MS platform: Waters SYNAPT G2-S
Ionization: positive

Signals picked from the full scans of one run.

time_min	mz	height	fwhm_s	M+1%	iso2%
13.25	812.759	4.3e2	31	-	-
13.25	177.114	4.3e2	23	-	-
13.25	385.291	4.0e2	102	-	-
13.25	429.318	3.6e2	28	-	-
13.25	317.118	3.3e2	36	-	-
13.25	291.157	3.2e2	55	-	-
13.25	338.108	2.3e2	80	-	-
13.25	226.158	2.2e2	107	-	-
13.31	194.117	2.5e3	12	-	-
13.31	271.166	2.3e3	12	-	-
13.31	410.855	1.8e3	12	-	-
13.31	213.111	1.6e3	60	-	-
13.31	110.072	1.4e3	20	-	-
13.31	163.098	9.2e2	12	-	-
13.31	301.162	9.1e2	153	-	-
13.31	178.122	9.1e2	23	-	-
13.31	231.144	8.9e2	16	-	-
13.31	252.876	8.7e2	23	-	-
13.31	150.128	6.1e2	12	-	-
13.31	221.163	4.1e2	20	-	-
13.31	149.083	3.9e2	83	-	-
13.31	353.223	3.7e2	20	-	-
13.31	167.080	3.5e2	75	-	-
13.31	180.102	3.3e2	12	-	-
13.31	124.076	3.3e2	95	-	-
13.31	227.128	3.2e2	31	-	-
13.31	135.092	3.0e2	56	-	-
13.37	140.068	3.4e3	20	-	-
13.37	165.114	2.6e3	23	-	-
13.37	103.956	2.2e3	33	-	-
13.37	144.983	1.1e3	44	-	-
13.37	125.071	1.0e3	16	-	-
13.37	146.980	6.3e2	36	-	-
13.37	126.092	2.1e2	36	-	-
13.45	105.954	1.3e3	23	-	-
13.45	122.965	1.2e3	21	-	-
13.45	240.882	1.1e3	13	-	-
13.45	112.967	1.1e3	28	-	-
13.45	133.064	9.0e2	23	-	-
13.45	134.942	8.6e2	28	-	-
13.45	130.933	4.7e2	28	-	-
13.45	160.951	4.4e2	25	-	-
13.51	131.930	3.3e3	12	-	-
13.51	108.962	2.2e3	16	-	-
13.51	109.969	1.2e3	16	-	-
13.51	137.964	1.0e3	21	-	-
13.51	156.890	8.9e2	21	-	-
13.59	111.969	9.8e2	44	-	-
13.59	238.884	9.3e2	16	-	-
13.59	125.964	5.8e2	21	-	-
13.59	181.986	4.5e2	47	-	-
13.59	115.979	4.3e2	31	-	-
13.59	127.981	2.3e2	31	-	-
13.64	230.890	1.7e3	31	-	-
13.64	116.975	1.6e3	36	-	-
13.64	104.009	4.8e2	28	-	-
13.64	213.887	3.7e2	36	-	-
13.72	102.013	1.8e3	36	-	-
13.72	138.961	1.5e3	28	-	-
13.72	160.964	5.7e2	47	-	-
13.72	158.003	4.6e2	44	-	-
13.72	177.958	4.3e2	39	-	-
13.72	301.073	3.9e2	39	-	-
13.78	135.992	6.7e2	32	-	-
13.78	193.931	5.1e2	55	-	-
13.84	141.959	1.8e3	56	-	-
13.84	172.977	1.0e3	43	-	-
13.84	219.898	8.0e2	44	-	-
13.84	192.930	7.1e2	44	-	-
13.84	197.909	6.1e2	31	-	-
13.84	239.957	5.9e2	28	-	-
13.84	375.851	4.8e2	23	-	-
13.84	251.899	4.8e2	28	-	-
13.84	246.897	4.4e2	39	-	-
13.84	219.927	4.4e2	28	-	-
13.84	217.893	3.8e2	20	-	-
13.84	387.833	2.4e2	31	-	-
13.84	194.908	2.0e2	28	-	-
13.91	262.858	6.9e2	35	-	-
13.91	321.885	6.8e2	28	-	-
13.91	188.938	6.3e2	55	-	-
13.91	251.908	4.6e2	39	-	-
13.91	244.913	4.3e2	39	-	-
13.91	379.824	4.1e2	31	-	-
13.91	348.886	3.7e2	52	-	-
13.91	183.916	3.2e2	47	-	-
13.91	183.958	3.0e2	39	-	-
13.91	201.926	2.3e2	44	-	-
13.91	172.862	2.3e2	47	-	-
13.91	289.911	2.1e2	28	-	-
13.91	267.879	2.0e2	44	-	-
13.91	425.782	1.8e2	24	-	-
13.97	142.966	1.5e3	39	-	-
13.97	247.886	7.3e2	21	-	-
13.97	131.962	6.1e2	67	-	-
13.97	367.826	6.0e2	28	-	-
13.97	228.885	4.6e2	24	-	-
13.97	243.900	3.8e2	43	-	-
13.97	392.816	3.6e2	47	-	-
13.97	303.882	3.5e2	28	-	-
